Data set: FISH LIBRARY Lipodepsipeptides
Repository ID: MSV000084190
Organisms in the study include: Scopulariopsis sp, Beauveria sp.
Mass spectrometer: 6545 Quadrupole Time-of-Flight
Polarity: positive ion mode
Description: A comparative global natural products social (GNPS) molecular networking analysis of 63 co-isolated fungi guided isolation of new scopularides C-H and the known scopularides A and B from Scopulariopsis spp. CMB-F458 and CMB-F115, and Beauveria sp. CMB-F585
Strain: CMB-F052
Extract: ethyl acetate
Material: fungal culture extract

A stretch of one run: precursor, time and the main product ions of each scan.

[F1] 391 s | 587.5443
mz | Abund [%]
587.5437 | 100
59.0613 | 7
249.9814 | 7
583.9140 | 2
545.9435 | 1

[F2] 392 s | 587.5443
mz | Abund [%]
587.5488 | 100
190.0047 | 5
50.9115 | 4
500.4184 | 3
369.0122 | 2
529.4984 | 1
572.4918 | 1
585.0524 | 1
544.4818 | 1

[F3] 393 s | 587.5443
mz | Abund [%]
587.5477 | 100
566.3815 | 7
95.0297 | 7
519.2688 | 3
570.5353 | 3
584.2621 | 3

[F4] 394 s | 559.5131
mz | Abund [%]
559.5173 | 100
544.4839 | 11
457.2835 | 11
516.3223 | 10
109.1006 | 8
400.2366 | 8
67.0575 | 7
515.3169 | 7
415.2416 | 4
514.3974 | 4

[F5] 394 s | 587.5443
mz | Abund [%]
587.5499 | 100
519.4345 | 13
60.0797 | 4
71.0873 | 4
499.2405 | 3
149.1355 | 1
519.5357 | 1

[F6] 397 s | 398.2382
mz | Abund [%]
398.2387 | 100
69.0712 | 10
355.2531 | 8
370.2563 | 7
272.1431 | 6
67.0142 | 5
353.2244 | 4
129.9856 | 4
284.2419 | 2

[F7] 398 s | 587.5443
mz | Abund [%]
587.5494 | 100
147.0829 | 7
59.0470 | 5
565.3749 | 2
177.1178 | 2
285.3294 | 1
584.1003 | 1
166.0937 | 1
585.7897 | 1

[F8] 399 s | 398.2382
mz | Abund [%]
398.2402 | 100
85.9991 | 13
313.1841 | 7
383.2204 | 6
184.9760 | 2

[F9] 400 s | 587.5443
mz | Abund [%]
587.5482 | 100
79.0536 | 9
69.0677 | 8
543.3848 | 7
57.0691 | 6
565.8852 | 3

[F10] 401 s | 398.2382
mz | Abund [%]
398.2433 | 100
91.0575 | 23
90.9753 | 22
228.1726 | 16
85.9970 | 14
138.0953 | 11
311.1915 | 8
284.2491 | 6
89.0652 | 6
357.1805 | 5

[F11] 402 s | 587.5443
mz | Abund [%]
587.5501 | 100
71.0892 | 9
192.0928 | 5
357.7807 | 4
535.4441 | 4
159.1028 | 3
162.9949 | 3
57.0307 | 3
269.1707 | 2
405.1677 | 2

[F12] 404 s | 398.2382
mz | Abund [%]
398.2404 | 100
243.1948 | 17
89.0592 | 12
86.0006 | 12
383.2100 | 8
132.0118 | 7
382.2055 | 7
86.0119 | 2
158.0969 | 2
177.9844 | 2

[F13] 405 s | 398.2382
mz | Abund [%]
398.2363 | 100
73.0249 | 14
147.8956 | 12
312.1833 | 7
351.0577 | 6
295.1884 | 3
396.4042 | 2

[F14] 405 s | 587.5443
mz | Abund [%]
587.5448 | 100
64.9754 | 6
214.2568 | 4
180.8926 | 2
570.4664 | 2

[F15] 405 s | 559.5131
mz | Abund [%]
559.5129 | 100
86.9552 | 16
348.0596 | 13
515.3097 | 12
307.2957 | 10
60.0498 | 6
415.2364 | 6
457.2658 | 6
469.3004 | 5
515.3414 | 5

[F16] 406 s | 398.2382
mz | Abund [%]
398.2433 | 100
73.0274 | 24
176.1406 | 9
132.9226 | 8
188.0244 | 8
342.3184 | 7
129.9889 | 6

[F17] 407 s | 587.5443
mz | Abund [%]
587.5483 | 100
108.0865 | 12
536.8554 | 11
64.9759 | 9
67.0544 | 8
572.5126 | 5
151.1235 | 4
530.5047 | 4
171.0945 | 4
139.0742 | 3

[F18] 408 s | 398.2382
mz | Abund [%]
398.2394 | 100
341.3274 | 30
354.2284 | 8
112.0911 | 7
302.9203 | 6
382.2144 | 6
205.0957 | 5
315.1684 | 5
340.1496 | 4
383.2296 | 2

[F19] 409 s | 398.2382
mz | Abund [%]
398.2420 | 100
90.9771 | 10
85.9955 | 10
91.0530 | 6
354.2280 | 5
238.1663 | 4
370.0906 | 3
233.1080 | 3

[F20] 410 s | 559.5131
mz | Abund [%]
559.5140 | 100
515.3265 | 21
165.0484 | 14
134.9982 | 6
199.1282 | 6
90.9706 | 5
516.3274 | 4
487.1459 | 3
514.3826 | 3
281.2885 | 2

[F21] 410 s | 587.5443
mz | Abund [%]
587.5476 | 100
223.0720 | 5
163.1081 | 5
570.5012 | 4
90.9739 | 4
235.1238 | 3
253.1385 | 2
571.1204 | 2
197.2185 | 1
584.0903 | 1

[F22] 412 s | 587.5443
mz | Abund [%]
587.5457 | 100
304.3060 | 10
452.8387 | 6
245.1863 | 5
439.4309 | 5
565.8843 | 3
585.1110 | 3
536.3555 | 2
353.3601 | 2
227.7591 | 1

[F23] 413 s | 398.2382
mz | Abund [%]
73.0271 | 100
73.0088 | 85
355.2293 | 79
315.1742 | 54
313.1822 | 52
90.9717 | 51
287.8047 | 41

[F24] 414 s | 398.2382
mz | Abund [%]
398.2405 | 100
85.9932 | 7
313.1885 | 5
257.2139 | 5
129.9848 | 3
353.2368 | 2
137.0612 | 1

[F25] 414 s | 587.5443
mz | Abund [%]
587.5493 | 100
337.0706 | 8
545.1700 | 8
565.4012 | 6
487.2858 | 5
244.2000 | 5
559.1022 | 5
543.2075 | 5
585.8140 | 3
427.2650 | 2

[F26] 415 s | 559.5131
mz | Abund [%]
559.5148 | 100
515.3140 | 32
117.0506 | 8
281.3018 | 7
457.2724 | 7
513.3613 | 6
121.0987 | 5
432.3665 | 5
516.3206 | 4
226.1242 | 4

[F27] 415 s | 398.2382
mz | Abund [%]
398.2375 | 100
295.1846 | 17
85.9979 | 13
313.1746 | 7
129.9817 | 5
57.0701 | 5
73.0252 | 5
314.1809 | 3
328.2010 | 2

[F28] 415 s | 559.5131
mz | Abund [%]
559.5168 | 100
515.3135 | 17
515.3324 | 14
267.1870 | 14
457.2689 | 13
281.2914 | 10
514.3750 | 10
151.1435 | 8
517.8607 | 7
371.2473 | 5

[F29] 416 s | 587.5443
mz | Abund [%]
587.5517 | 100
95.0825 | 13
565.8746 | 12
129.9882 | 11
571.4991 | 9
462.4034 | 3
87.0399 | 3
530.3942 | 2

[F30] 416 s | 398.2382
mz | Abund [%]
398.2393 | 100
85.9983 | 6
73.0306 | 4
295.1895 | 3
353.2257 | 3
313.1769 | 2
382.2090 | 1

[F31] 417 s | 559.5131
mz | Abund [%]
559.5159 | 100
515.3102 | 19
282.2930 | 8
514.3806 | 7
457.2742 | 6
516.3201 | 6
515.3459 | 5
111.0392 | 4
336.2604 | 4
135.0035 | 3

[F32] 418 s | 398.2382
mz | Abund [%]
398.2427 | 100
55.0203 | 18
109.0378 | 9
69.0712 | 9
139.0838 | 4
204.8086 | 4
90.9809 | 1

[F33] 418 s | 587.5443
mz | Abund [%]
587.5477 | 100
64.9765 | 10
169.0763 | 9
162.9940 | 8
157.0977 | 7
572.5199 | 6
565.8729 | 5
277.1176 | 4
520.2438 | 3
246.7570 | 3

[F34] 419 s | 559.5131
mz | Abund [%]
559.5132 | 100
457.2671 | 20
515.3166 | 14
282.2755 | 12
281.2870 | 9
97.0623 | 7
541.4935 | 6
335.2122 | 6
471.3335 | 5
163.1210 | 5

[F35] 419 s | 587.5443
mz | Abund [%]
587.5426 | 100
158.9623 | 7
296.2233 | 7
87.0431 | 7
566.3853 | 5
64.9751 | 5
543.3300 | 5
565.3697 | 4
277.2841 | 4
458.7762 | 4

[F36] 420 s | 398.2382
mz | Abund [%]
398.2434 | 100
90.9743 | 26
187.1301 | 15
382.2149 | 8
121.0490 | 8
223.9699 | 7
220.7945 | 6
311.3063 | 6
315.2108 | 6
193.9874 | 3

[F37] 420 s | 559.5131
mz | Abund [%]
559.5179 | 100
282.2752 | 13
544.4816 | 10
514.2942 | 10
281.2918 | 9
295.2292 | 9
515.3219 | 8
445.1346 | 8
459.2728 | 7
324.3419 | 5

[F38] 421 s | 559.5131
mz | Abund [%]
559.5136 | 100
515.3149 | 23
55.0519 | 14
73.0288 | 10
60.0422 | 10
140.0409 | 10
87.0413 | 8
516.3200 | 8
542.5740 | 8
329.3016 | 4

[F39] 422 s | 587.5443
mz | Abund [%]
587.5457 | 100
495.2014 | 11
390.1534 | 8
541.4631 | 7
149.0982 | 6
443.2766 | 6
291.3586 | 4
453.2768 | 2

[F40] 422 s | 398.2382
mz | Abund [%]
398.2413 | 100
90.9738 | 16
175.1410 | 11
73.0268 | 9
255.0226 | 8
313.1827 | 7
97.0631 | 6
353.2386 | 4
242.1807 | 4
270.3274 | 1

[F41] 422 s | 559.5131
mz | Abund [%]
559.5150 | 100
515.3163 | 25
516.3256 | 11
282.2721 | 8
85.0994 | 7
470.3125 | 7
469.3244 | 5
457.2879 | 3
446.0320 | 3
516.1309 | 2

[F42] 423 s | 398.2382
mz | Abund [%]
398.2425 | 100
129.9834 | 13
91.0510 | 9
313.1775 | 8
339.1827 | 7
101.0995 | 5
189.8235 | 4
325.2045 | 3
337.1407 | 2
209.0242 | 2

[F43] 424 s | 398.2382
mz | Abund [%]
398.2403 | 100
73.0316 | 11
138.0620 | 11
76.9509 | 8
270.2189 | 8
354.2329 | 7
85.9944 | 5
372.2554 | 4
189.1506 | 3

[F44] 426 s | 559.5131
mz | Abund [%]
559.5142 | 100
281.2903 | 13
300.1417 | 9
517.3295 | 7
90.9749 | 6
184.9853 | 6
457.2779 | 5
376.3069 | 5
516.3192 | 4
266.1820 | 4

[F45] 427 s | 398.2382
mz | Abund [%]
398.2399 | 100
227.0637 | 21
114.0410 | 21
188.1405 | 7
86.0029 | 5
371.2259 | 5
314.1801 | 4
382.2135 | 1

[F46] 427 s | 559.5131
mz | Abund [%]
559.5187 | 100
457.2745 | 16
515.3228 | 9
281.2873 | 9
227.1246 | 8
416.1491 | 7
516.3196 | 6
139.0693 | 5
515.3468 | 5
250.1583 | 5

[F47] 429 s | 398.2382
mz | Abund [%]
398.2398 | 100
90.9748 | 25
315.1625 | 12
67.0142 | 11
81.0662 | 11
110.1039 | 6
85.9968 | 6
221.8089 | 2
311.8522 | 1

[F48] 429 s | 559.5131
mz | Abund [%]
559.5145 | 100
515.3165 | 18
311.2575 | 10
458.2814 | 9
457.2991 | 7
59.0488 | 6
541.3186 | 6
64.9744 | 6
513.3692 | 5
282.2861 | 5

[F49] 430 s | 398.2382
mz | Abund [%]
398.2389 | 100
313.1749 | 6
86.0016 | 5
341.1930 | 5
340.2129 | 4
356.2267 | 3
62.9810 | 3

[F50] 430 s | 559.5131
mz | Abund [%]
559.5174 | 100
515.3167 | 17
282.2749 | 14
85.0976 | 10
458.2793 | 8
385.2086 | 6
447.3607 | 6
516.3350 | 5
81.0299 | 5
274.1410 | 4

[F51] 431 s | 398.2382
mz | Abund [%]
398.2413 | 100
86.0029 | 13
383.2250 | 4
311.1922 | 3

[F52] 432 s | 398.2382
mz | Abund [%]
398.2410 | 100
312.1873 | 15
296.1798 | 12
295.1853 | 12
188.1463 | 11
355.2369 | 4

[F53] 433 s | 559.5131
mz | Abund [%]
559.5176 | 100
171.0246 | 11
180.1059 | 11
411.2657 | 9
335.2969 | 9
183.0578 | 8
515.3167 | 7
168.0751 | 6
238.1590 | 5
340.0293 | 5

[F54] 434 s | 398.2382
mz | Abund [%]
398.2419 | 100
85.9970 | 16
313.1766 | 15
83.0869 | 14
76.9957 | 12
204.1698 | 12
147.9927 | 10
233.2048 | 6
90.9773 | 4
382.2133 | 3

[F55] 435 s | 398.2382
mz | Abund [%]
398.2397 | 100
352.0391 | 23
57.0699 | 14
355.3223 | 8
355.2115 | 8
295.1847 | 7
340.2978 | 7
129.9893 | 4
312.2791 | 4
90.9792 | 3

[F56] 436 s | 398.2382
mz | Abund [%]
398.2411 | 100
262.1579 | 15
109.0667 | 11
86.0004 | 11
91.0539 | 6
90.9747 | 3
384.6931 | 2

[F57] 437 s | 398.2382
mz | Abund [%]
398.2377 | 100
184.9762 | 10
85.9976 | 5
73.0338 | 2
298.2249 | 1

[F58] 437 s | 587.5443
mz | Abund [%]
587.5461 | 100
530.4551 | 11
309.3195 | 8
252.1462 | 5
139.0677 | 4
531.3779 | 3
75.0973 | 3
443.6600 | 2

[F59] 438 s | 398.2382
mz | Abund [%]
398.2389 | 100
73.0308 | 13
314.1827 | 8
230.1934 | 6
313.1843 | 5
312.1931 | 5
355.1785 | 4
378.3055 | 4
202.1558 | 4
295.1901 | 4

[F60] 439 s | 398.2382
mz | Abund [%]
398.2395 | 100
382.2142 | 11
73.0259 | 8
129.9843 | 5
90.9773 | 4
396.0741 | 3
395.8168 | 3
174.1248 | 1

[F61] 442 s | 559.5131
mz | Abund [%]
559.5182 | 100
515.3229 | 11
281.2962 | 11
473.2665 | 8
469.3109 | 8
165.0512 | 6
279.2789 | 6
96.0897 | 5
282.2818 | 5
137.0938 | 4

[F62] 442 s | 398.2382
mz | Abund [%]
398.2426 | 100
342.3165 | 4
341.3000 | 3
382.2251 | 3
303.1083 | 3
383.2182 | 3

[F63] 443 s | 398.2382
mz | Abund [%]
398.2383 | 100
283.2599 | 15
91.0497 | 14
256.2121 | 6
215.0984 | 5
353.2418 | 5
81.0687 | 5
148.1163 | 4
295.1951 | 2

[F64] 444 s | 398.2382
mz | Abund [%]
398.2403 | 100
383.2122 | 14
92.0585 | 14
311.1774 | 8
297.2054 | 8
99.0432 | 6
300.2679 | 6
230.1371 | 6
353.2330 | 4
147.9945 | 2

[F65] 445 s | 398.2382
mz | Abund [%]
398.2428 | 100
316.1827 | 11
353.2317 | 5
64.9778 | 4
298.1758 | 2

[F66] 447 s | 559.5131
mz | Abund [%]
559.5149 | 100
515.3253 | 9
105.0688 | 8
87.0424 | 8
281.2897 | 7
111.1187 | 6
518.3474 | 6
283.2758 | 6
226.1245 | 6
242.1866 | 5

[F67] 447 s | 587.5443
mz | Abund [%]
587.5483 | 100
270.1802 | 7
543.3900 | 7
352.3560 | 7
195.9941 | 6
533.2709 | 6
456.1302 | 5
298.8489 | 5
378.3321 | 4
435.2614 | 4

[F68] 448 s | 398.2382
mz | Abund [%]
398.2379 | 100
57.0303 | 14
90.9727 | 12
91.0522 | 6
80.0189 | 6
93.0663 | 5
281.1140 | 5
85.9939 | 4
118.0683 | 3

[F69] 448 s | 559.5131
mz | Abund [%]
559.5121 | 100
281.2888 | 11
282.2784 | 11
457.2906 | 9
275.2604 | 8
515.3198 | 7
516.3199 | 5
57.0305 | 4
504.2747 | 4
133.0606 | 4

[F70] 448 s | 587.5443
mz | Abund [%]
587.5472 | 100
156.9440 | 7
162.9922 | 4
57.0652 | 4
343.0667 | 3
378.3098 | 3
309.3215 | 2
404.6879 | 1

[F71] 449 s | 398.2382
mz | Abund [%]
398.2376 | 100
295.1826 | 26
57.0313 | 19
73.0253 | 19
184.8697 | 16
313.1699 | 11
382.2078 | 10
356.3312 | 7

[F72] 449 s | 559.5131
mz | Abund [%]
559.5121 | 100
515.3162 | 10
281.2888 | 8
516.3254 | 8
404.3268 | 7
272.2308 | 6
457.2826 | 5
475.2906 | 5
188.8508 | 5
557.2109 | 4

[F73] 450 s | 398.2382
mz | Abund [%]
398.2377 | 100
174.0779 | 14
121.0497 | 6
313.1710 | 5
382.2023 | 4
198.0857 | 3
129.9892 | 3
314.1876 | 3

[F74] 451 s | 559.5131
mz | Abund [%]
559.5181 | 100
515.3179 | 28
183.0615 | 21
457.2917 | 9
282.3058 | 7
517.3244 | 7
513.3295 | 6
473.2739 | 5
87.0473 | 5
400.2361 | 4

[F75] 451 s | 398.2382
mz | Abund [%]
398.2364 | 100
383.2123 | 8
313.1703 | 6
119.9754 | 5
231.1752 | 5
98.1009 | 4
67.0161 | 4
229.1778 | 4
382.2014 | 3
315.1625 | 1

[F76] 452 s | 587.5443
mz | Abund [%]
587.5441 | 100
119.0873 | 9
281.2943 | 8
279.2819 | 8
89.0594 | 7
278.1934 | 6
174.1258 | 5
585.2366 | 5
63.9788 | 3
309.3210 | 3

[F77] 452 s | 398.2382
mz | Abund [%]
398.2404 | 100
298.2444 | 6
91.0527 | 6
221.1202 | 4

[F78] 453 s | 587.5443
mz | Abund [%]
587.5494 | 100
55.0511 | 8
181.0822 | 8
199.9033 | 5
566.8710 | 4
282.2169 | 3
60.0788 | 3
354.2524 | 3
281.2829 | 3
472.9713 | 2

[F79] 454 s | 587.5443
mz | Abund [%]
587.5471 | 100
281.2936 | 13
125.0932 | 13
221.9716 | 10
544.3381 | 9
121.0651 | 7
585.6367 | 7
85.1031 | 5
565.3746 | 4
473.3516 | 4

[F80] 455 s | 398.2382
mz | Abund [%]
398.2414 | 100
315.1336 | 21
74.0311 | 17
91.0540 | 14
129.9849 | 10
383.1942 | 9
208.0232 | 8
353.2320 | 8
362.2799 | 7
85.9956 | 6

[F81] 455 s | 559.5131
mz | Abund [%]
559.5137 | 100
515.3170 | 29
277.1521 | 9
516.3195 | 8
514.3735 | 8
527.5502 | 6
64.9794 | 6
513.3440 | 5
282.2733 | 5
144.0454 | 5

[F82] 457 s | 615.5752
mz | Abund [%]
615.5760 | 100
87.0444 | 24
125.0639 | 17
601.5723 | 15
376.2497 | 15
154.0444 | 10
176.0278 | 9
533.3412 | 7
131.0834 | 7
515.3250 | 7

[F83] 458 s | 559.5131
mz | Abund [%]
559.5135 | 100
515.3193 | 11
457.2747 | 7
139.0716 | 7
473.2648 | 6
281.2895 | 5
57.0707 | 4
297.2472 | 3
81.0286 | 3
479.3388 | 3

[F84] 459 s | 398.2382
mz | Abund [%]
398.2404 | 100
85.9966 | 18
73.0321 | 10
129.9859 | 9
142.0608 | 8
313.1714 | 5
91.0578 | 1

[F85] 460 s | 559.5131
mz | Abund [%]
559.5149 | 100
457.2693 | 20
282.2753 | 20
515.3196 | 13
57.0731 | 11
515.3379 | 11
280.2649 | 8
124.0672 | 7
280.0794 | 7
193.0236 | 6

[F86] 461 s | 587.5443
mz | Abund [%]
587.5445 | 100
103.1321 | 5
390.3088 | 4
309.3258 | 4
523.3286 | 4
96.0273 | 3
375.2303 | 3
572.5258 | 3
584.3931 | 2
514.1055 | 2

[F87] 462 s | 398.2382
mz | Abund [%]
398.2430 | 100
154.1200 | 13
90.9747 | 11
85.9963 | 7
243.1985 | 7
89.0587 | 6
383.2096 | 5
146.1024 | 4

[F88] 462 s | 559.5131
mz | Abund [%]
559.5145 | 100
515.3122 | 42
537.8592 | 19
283.2822 | 18
514.3732 | 17
361.2119 | 12
457.2824 | 8
516.1852 | 7
253.1389 | 7
458.2957 | 6

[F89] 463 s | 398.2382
mz | Abund [%]
398.2421 | 100
314.1937 | 10
311.1853 | 5

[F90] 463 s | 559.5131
mz | Abund [%]
559.5153 | 100
515.3154 | 20
516.3215 | 11
281.2902 | 9
537.3348 | 7
154.0571 | 6
463.2447 | 5
64.9769 | 4
471.3271 | 4
129.9849 | 4

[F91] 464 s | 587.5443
mz | Abund [%]
587.5469 | 100
107.9653 | 16
105.0700 | 13
81.0316 | 10
147.0858 | 8
76.0376 | 8
309.3154 | 6
559.0746 | 4
533.2384 | 4
326.2900 | 3

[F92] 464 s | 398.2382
mz | Abund [%]
398.2430 | 100
85.9949 | 29
311.1775 | 15
268.1146 | 10
313.1812 | 7
111.1207 | 5
355.2232 | 5

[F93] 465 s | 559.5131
mz | Abund [%]
559.5135 | 100
515.3164 | 54
517.3186 | 14
516.3171 | 10
282.2755 | 8
457.2803 | 8
408.4477 | 5
191.1583 | 5
281.2916 | 5
189.0213 | 5

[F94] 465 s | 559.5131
mz | Abund [%]
559.5140 | 100
183.0618 | 7
354.8324 | 7
515.3175 | 7
108.0287 | 7
129.9848 | 6
281.2938 | 6
226.9065 | 5
360.0257 | 5
476.1965 | 5

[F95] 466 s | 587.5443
mz | Abund [%]
587.5476 | 100
81.0292 | 13
124.0838 | 11
309.3219 | 10
542.3232 | 8
57.0317 | 7
83.0831 | 6
254.0975 | 6
231.0599 | 5
485.3011 | 4

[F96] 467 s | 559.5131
mz | Abund [%]
559.5157 | 100
110.0301 | 12
488.4512 | 10
128.0595 | 10
149.0207 | 9
72.0825 | 8
69.0741 | 8
457.2724 | 7
153.0836 | 7
156.9496 | 5

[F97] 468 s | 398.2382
mz | Abund [%]
398.2384 | 100
287.3483 | 16
383.2143 | 15
295.1907 | 13
121.0674 | 7
90.9763 | 4
313.1831 | 4
234.1024 | 3

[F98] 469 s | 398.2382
mz | Abund [%]
275.1357 | 100
368.1981 | 98
90.9793 | 65
383.2232 | 62
256.2073 | 53
313.1768 | 37
383.2503 | 10

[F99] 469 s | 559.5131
mz | Abund [%]
559.5141 | 100
515.3135 | 25
458.2870 | 12
68.9939 | 12
59.0473 | 7
174.1280 | 6
518.4622 | 6
310.2464 | 6
281.2951 | 5
199.0411 | 4

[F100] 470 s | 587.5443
mz | Abund [%]
587.5503 | 100
89.0625 | 9
211.1421 | 9
107.9646 | 5
240.1731 | 5
324.3462 | 5
575.0763 | 3
282.2934 | 3
448.3870 | 3
121.0634 | 2

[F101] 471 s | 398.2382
mz | Abund [%]
398.2400 | 100
134.1010 | 13
339.1976 | 9
216.1753 | 8
329.2821 | 5
161.8086 | 2

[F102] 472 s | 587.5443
mz | Abund [%]
587.5465 | 100
266.2773 | 7
72.0890 | 7
89.0589 | 6
563.2144 | 5
115.0385 | 4
309.3210 | 4
572.5251 | 3
281.2921 | 3
571.4996 | 3

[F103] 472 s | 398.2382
mz | Abund [%]
398.2400 | 100
85.9966 | 14
340.1562 | 4
107.9658 | 3
382.2023 | 3
383.2094 | 3
294.0080 | 2

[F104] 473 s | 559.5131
mz | Abund [%]
559.5120 | 100
515.3130 | 23
515.3295 | 23
457.2661 | 14
516.3223 | 14
135.0006 | 13
129.9877 | 9
87.0408 | 8
278.2827 | 7
450.4053 | 6

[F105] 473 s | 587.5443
mz | Abund [%]
587.5458 | 100
256.1238 | 14
59.0519 | 12
299.1400 | 11
198.1355 | 10
268.2055 | 8
88.0457 | 8
87.0435 | 6
107.9672 | 5
121.0872 | 5

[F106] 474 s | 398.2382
mz | Abund [%]
313.1695 | 100
89.0584 | 97
325.1939 | 70
253.1397 | 56
314.1342 | 50
296.1475 | 44
293.2986 | 40

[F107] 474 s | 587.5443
mz | Abund [%]
587.5503 | 100
67.0555 | 8
282.2804 | 7
566.3742 | 6
310.3143 | 5
107.9685 | 5
511.0920 | 5
210.1295 | 5
309.3222 | 4
543.3787 | 3

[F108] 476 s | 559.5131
mz | Abund [%]
559.5138 | 100
515.3109 | 17
398.1286 | 13
365.0249 | 8
356.3410 | 7
516.3200 | 6
183.0610 | 6
457.2851 | 4
315.1365 | 4
150.0694 | 1

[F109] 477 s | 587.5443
mz | Abund [%]
587.5458 | 100
59.0470 | 10
281.3008 | 9
162.0104 | 7
107.9669 | 6
569.5311 | 6
565.8732 | 5
87.0466 | 5
90.9776 | 5
567.8598 | 2

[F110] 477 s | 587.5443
mz | Abund [%]
587.5515 | 100
310.3077 | 10
543.3356 | 6
91.0571 | 4
191.0638 | 4
309.3265 | 4
252.1667 | 4
282.2767 | 3
539.3565 | 3
281.2899 | 2

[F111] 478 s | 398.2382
mz | Abund [%]
398.2409 | 100
313.1710 | 26
73.0271 | 17
85.9978 | 14
354.3117 | 13
224.0953 | 4

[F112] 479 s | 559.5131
mz | Abund [%]
559.5164 | 100
515.3129 | 32
513.3848 | 15
516.3124 | 15
271.9540 | 13
457.2661 | 13
109.0972 | 12
96.0542 | 12
463.2084 | 11
282.2864 | 7

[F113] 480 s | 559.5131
mz | Abund [%]
559.5167 | 100
59.0498 | 13
158.9609 | 9
515.3246 | 9
516.3236 | 7
313.1938 | 7
282.2810 | 7
275.8863 | 6
359.1978 | 5
281.2943 | 4
